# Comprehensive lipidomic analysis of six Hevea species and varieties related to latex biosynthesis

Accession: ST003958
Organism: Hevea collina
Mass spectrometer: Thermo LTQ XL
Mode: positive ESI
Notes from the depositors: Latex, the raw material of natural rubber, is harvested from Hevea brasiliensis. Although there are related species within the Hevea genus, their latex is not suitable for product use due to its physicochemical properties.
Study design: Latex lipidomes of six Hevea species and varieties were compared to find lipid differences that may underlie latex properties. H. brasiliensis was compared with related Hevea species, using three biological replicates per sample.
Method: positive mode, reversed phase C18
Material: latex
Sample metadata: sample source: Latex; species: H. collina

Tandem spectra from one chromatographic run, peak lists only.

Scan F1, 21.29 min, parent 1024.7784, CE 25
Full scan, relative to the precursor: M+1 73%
ProductMz, Relative intensity
135.0618, 50
263.3276, 56
274.1234, 61
307.2255, 100
423.5037, 57
426.4437, 54
502.9783, 58
586.6630, 62
589.9191, 63
592.7140, 68
602.4597, 60
671.1553, 49
840.3908, 66
1022.7303, 92

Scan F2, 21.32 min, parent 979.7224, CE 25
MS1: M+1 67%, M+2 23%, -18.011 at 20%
ProductMz, Relative intensity
165.1271, 14
194.0069, 9
289.2151, 62
291.2305, 98
307.2263, 91
325.2370, 10
345.2441, 10
347.2544, 23
381.2598, 21
405.3847, 12
425.9717, 11
444.3254, 10
523.9268, 11
577.7096, 9
632.5629, 11
653.4781, 33
655.4910, 34
671.4841, 100
689.5033, 10
788.1711, 10
961.7119, 40
979.7220, 24

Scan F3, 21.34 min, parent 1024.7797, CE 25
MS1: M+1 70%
ProductMz, Relative intensity
114.8947, 70
132.8363, 69
159.9821, 81
162.9381, 73
291.2318, 84
332.8649, 85
335.6599, 68
352.9547, 95
412.7548, 79
671.4813, 100
718.9794, 83
920.8994, 79

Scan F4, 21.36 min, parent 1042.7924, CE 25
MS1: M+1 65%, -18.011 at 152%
ProductMz, Relative intensity
118.9566, 78
148.8750, 63
164.9587, 65
186.8814, 67
271.9894, 61
291.2297, 100
399.4109, 73
463.4056, 66
464.3429, 74
645.3948, 80
664.2191, 69
677.0077, 79
794.3688, 67
915.5602, 69

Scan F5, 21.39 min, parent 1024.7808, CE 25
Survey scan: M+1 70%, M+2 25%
ProductMz, Relative intensity
114.9991, 78
119.8593, 83
188.8433, 79
216.7988, 97
243.8263, 76
245.1820, 80
255.9628, 73
285.1450, 86
295.2285, 80
434.1067, 88
625.6062, 80
638.8674, 81
671.4725, 92
701.1911, 80
702.0867, 82
703.7638, 100
748.4084, 69
812.1111, 81
912.7967, 81

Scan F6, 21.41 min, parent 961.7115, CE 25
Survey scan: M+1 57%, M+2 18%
ProductMz, Relative intensity
106.8573, 6
109.9975, 6
174.9667, 5
203.8215, 7
224.9935, 6
289.2155, 55
291.2312, 65
303.1378, 6
303.8059, 6
435.3480, 6
558.6501, 6
598.0294, 7
607.1537, 8
653.4772, 29
655.4936, 12
733.1390, 7
858.0141, 6
961.7085, 100

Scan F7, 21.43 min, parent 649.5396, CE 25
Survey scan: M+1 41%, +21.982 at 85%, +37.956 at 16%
ProductMz, Relative intensity
125.0537, 19
142.1753, 22
175.9561, 24
217.8103, 23
228.1082, 20
275.8070, 22
291.2316, 100
298.3369, 25
341.3041, 54
365.2640, 30
427.2147, 21
581.3472, 21
587.4768, 22
649.5395, 81

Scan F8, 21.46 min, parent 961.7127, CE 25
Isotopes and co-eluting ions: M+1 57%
ProductMz, Relative intensity
169.8723, 12
173.8772, 10
228.8385, 14
279.2765, 12
289.2151, 56
291.2308, 65
300.1890, 10
319.6892, 10
341.2875, 10
365.0305, 11
382.3296, 11
472.1202, 9
517.3821, 10
583.9642, 11
653.4784, 21
849.3312, 12
961.7099, 100

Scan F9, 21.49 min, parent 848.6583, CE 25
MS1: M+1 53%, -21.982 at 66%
ProductMz, Relative intensity
106.9629, 4
176.9538, 4
196.2280, 3
204.0472, 3
210.9424, 3
369.7134, 3
400.0720, 3
590.9267, 3
647.7057, 3
686.9639, 3
691.4404, 4
719.5446, 3
733.1440, 3
765.5340, 3
848.6562, 100

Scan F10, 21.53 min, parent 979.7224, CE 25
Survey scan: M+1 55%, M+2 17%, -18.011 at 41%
ProductMz, Relative intensity
173.1316, 53
289.2164, 98
291.2308, 100
307.2258, 87
399.0504, 58
404.0100, 50
463.2042, 49
629.4293, 69
639.5686, 61

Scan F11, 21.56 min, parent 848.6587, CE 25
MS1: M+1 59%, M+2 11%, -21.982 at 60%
ProductMz, Relative intensity
101.1333, 3
144.8754, 3
146.9153, 2
184.0391, 3
191.0563, 3
214.1657, 3
221.2820, 3
231.8721, 3
264.7814, 3
376.2740, 4
389.1169, 3
559.4493, 3
582.7922, 3
706.6458, 3
755.3387, 3
848.6550, 100

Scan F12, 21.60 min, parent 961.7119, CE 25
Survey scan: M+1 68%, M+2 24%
ProductMz, Relative intensity
105.8594, 5
109.0656, 6
198.0882, 5
199.2088, 6
219.9787, 6
253.1754, 6
258.7391, 5
289.2152, 40
291.2310, 51
333.8531, 6
352.1413, 7
436.4277, 5
448.7591, 6
567.4573, 6
653.4644, 14
655.5078, 11
736.2378, 6
759.6849, 7
913.3629, 6
961.7107, 100

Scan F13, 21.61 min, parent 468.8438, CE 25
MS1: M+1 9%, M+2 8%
ProductMz, Relative intensity
243.1719, 76
247.2001, 73
261.2048, 76
282.8228, 64
303.9279, 69
307.2029, 81
400.3108, 86
413.0795, 73
415.8648, 74
431.0880, 92
468.8369, 100

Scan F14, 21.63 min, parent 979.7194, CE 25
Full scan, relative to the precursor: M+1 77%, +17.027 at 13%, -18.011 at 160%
ProductMz, Relative intensity
101.9263, 47
118.1034, 53
221.2769, 50
261.9691, 46
276.0257, 52
289.2155, 100
291.2276, 68
307.2275, 96
412.2333, 45
558.0060, 50
571.3560, 48
571.8571, 57
659.8862, 51
669.4824, 48
773.4272, 49
865.4296, 48

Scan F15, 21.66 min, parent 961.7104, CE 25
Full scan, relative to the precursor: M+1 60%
ProductMz, Relative intensity
102.0028, 3
261.2205, 5
289.2149, 56
291.2306, 66
347.2583, 9
455.2414, 5
469.0833, 4
484.1298, 4
500.3568, 4
643.8245, 3
653.4739, 19
655.4910, 11
655.7073, 5
717.1799, 5
959.6986, 9
961.7075, 100

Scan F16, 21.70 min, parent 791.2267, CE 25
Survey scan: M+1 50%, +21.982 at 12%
ProductMz, Relative intensity
105.9528, 12
121.0276, 94
144.8735, 11
152.8237, 10
153.8338, 12
165.8210, 12
210.1870, 11
213.0541, 56
347.1157, 13
537.9047, 12
697.1916, 24
726.4115, 14
749.2718, 13
789.2040, 36
791.2236, 100

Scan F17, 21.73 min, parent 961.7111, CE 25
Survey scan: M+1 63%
ProductMz, Relative intensity
133.0470, 3
289.2149, 51
291.2309, 75
345.2431, 7
347.2574, 6
375.2875, 3
411.2492, 4
417.3528, 3
420.2263, 4
441.5131, 4
477.5484, 4
653.4720, 26
655.4927, 11
802.7878, 4
833.6157, 5
855.9588, 3
959.6851, 6
961.7079, 100

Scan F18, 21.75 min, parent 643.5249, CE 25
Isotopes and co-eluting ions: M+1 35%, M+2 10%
ProductMz, Relative intensity
161.8913, 2
329.7857, 3
404.1833, 3
417.7428, 3
522.4549, 3
595.4929, 3
643.5267, 100

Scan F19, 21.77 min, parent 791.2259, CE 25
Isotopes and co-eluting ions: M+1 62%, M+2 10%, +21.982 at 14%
ProductMz, Relative intensity
121.0278, 64
160.1764, 8
178.0624, 7
191.1440, 11
203.9449, 8
213.0538, 29
343.8438, 8
609.9808, 8
643.1063, 8
789.2004, 22
791.2230, 100

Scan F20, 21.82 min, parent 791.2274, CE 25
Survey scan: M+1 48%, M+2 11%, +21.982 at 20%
ProductMz, Relative intensity
101.9984, 12
121.0278, 78
138.8579, 12
213.0540, 54
272.8946, 12
371.9486, 12
387.4717, 14
390.0649, 14
399.8596, 12
399.9298, 13
480.5415, 13
697.1730, 22
721.2065, 13
781.8938, 13
789.2062, 26
791.2245, 100

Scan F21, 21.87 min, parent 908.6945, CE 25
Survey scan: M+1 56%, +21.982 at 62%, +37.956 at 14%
ProductMz, Relative intensity
120.0022, 40
177.0423, 41
179.1532, 40
185.1464, 46
211.1144, 47
217.1037, 43
239.1514, 43
319.9196, 45
397.3830, 100
412.0211, 50
422.9323, 48
494.3044, 95
565.3552, 43
908.6959, 95

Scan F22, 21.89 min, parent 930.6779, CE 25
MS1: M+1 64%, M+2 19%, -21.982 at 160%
ProductMz, Relative intensity
101.9026, 4
163.1193, 4
239.1357, 4
250.7336, 3
257.2973, 4
314.7809, 5
317.2697, 4
459.9539, 4
479.1964, 4
515.6739, 5
666.3050, 5
701.3622, 5
792.0981, 4
896.2352, 4
930.6759, 100

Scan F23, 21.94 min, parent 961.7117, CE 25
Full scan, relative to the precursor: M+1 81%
ProductMz, Relative intensity
128.9561, 9
289.2153, 54
291.2307, 73
359.2924, 8
412.3615, 8
452.1570, 8
461.8536, 8
532.2870, 9
550.9271, 7
598.3840, 7
601.7131, 8
653.4759, 24
854.5821, 10
961.7080, 100

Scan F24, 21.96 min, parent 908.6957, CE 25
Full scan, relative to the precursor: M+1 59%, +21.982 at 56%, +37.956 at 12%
ProductMz, Relative intensity
174.8108, 60
195.8261, 57
246.8216, 79
269.0570, 67
280.3082, 64
290.0248, 53
292.2723, 54
397.3795, 100
408.4070, 58
776.4349, 60
898.1417, 52
908.6915, 73

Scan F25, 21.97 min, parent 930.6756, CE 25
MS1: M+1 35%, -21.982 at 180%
ProductMz, Relative intensity
104.9586, 8
143.1588, 8
260.1400, 9
271.7834, 10
333.0720, 9
354.0994, 11
385.4121, 10
433.1043, 10
510.9521, 9
930.6749, 100

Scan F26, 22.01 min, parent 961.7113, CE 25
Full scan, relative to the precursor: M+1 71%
ProductMz, Relative intensity
239.0109, 8
289.2146, 46
291.2322, 72
376.3440, 9
534.7350, 8
547.8438, 10
592.5928, 10
653.4699, 18
837.0599, 9
912.5537, 12
961.7055, 100

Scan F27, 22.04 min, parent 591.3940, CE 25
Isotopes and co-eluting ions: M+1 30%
ProductMz, Relative intensity
207.2254, 8
324.7205, 6
347.7129, 6
371.8843, 6
417.6664, 6
448.7623, 6
449.4834, 7
454.9330, 8
497.0234, 7
591.3948, 100

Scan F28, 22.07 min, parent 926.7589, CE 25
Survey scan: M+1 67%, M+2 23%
ProductMz, Relative intensity
119.9052, 60
142.8390, 71
182.8512, 65
197.0784, 78
232.9791, 62
262.9591, 67
278.8554, 64
302.8730, 100
371.0491, 58
375.2323, 75
588.9625, 62
623.5828, 68
801.5181, 70
918.0047, 62

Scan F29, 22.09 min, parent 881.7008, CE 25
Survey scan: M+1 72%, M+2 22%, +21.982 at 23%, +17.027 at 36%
ProductMz, Relative intensity
105.0454, 14
121.1493, 16
189.8248, 16
197.0806, 62
532.9456, 17
587.2883, 16
881.7007, 100

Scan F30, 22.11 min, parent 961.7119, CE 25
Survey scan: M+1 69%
ProductMz, Relative intensity
114.0010, 11
195.2174, 12
244.0954, 11
261.2175, 12
289.2154, 64
291.2309, 100
299.8318, 17
326.1161, 11
328.9931, 12
348.0918, 13
383.8968, 13
521.5555, 16
544.1513, 14
570.7504, 12
653.4700, 27
655.4888, 13
912.3834, 12
961.7115, 88
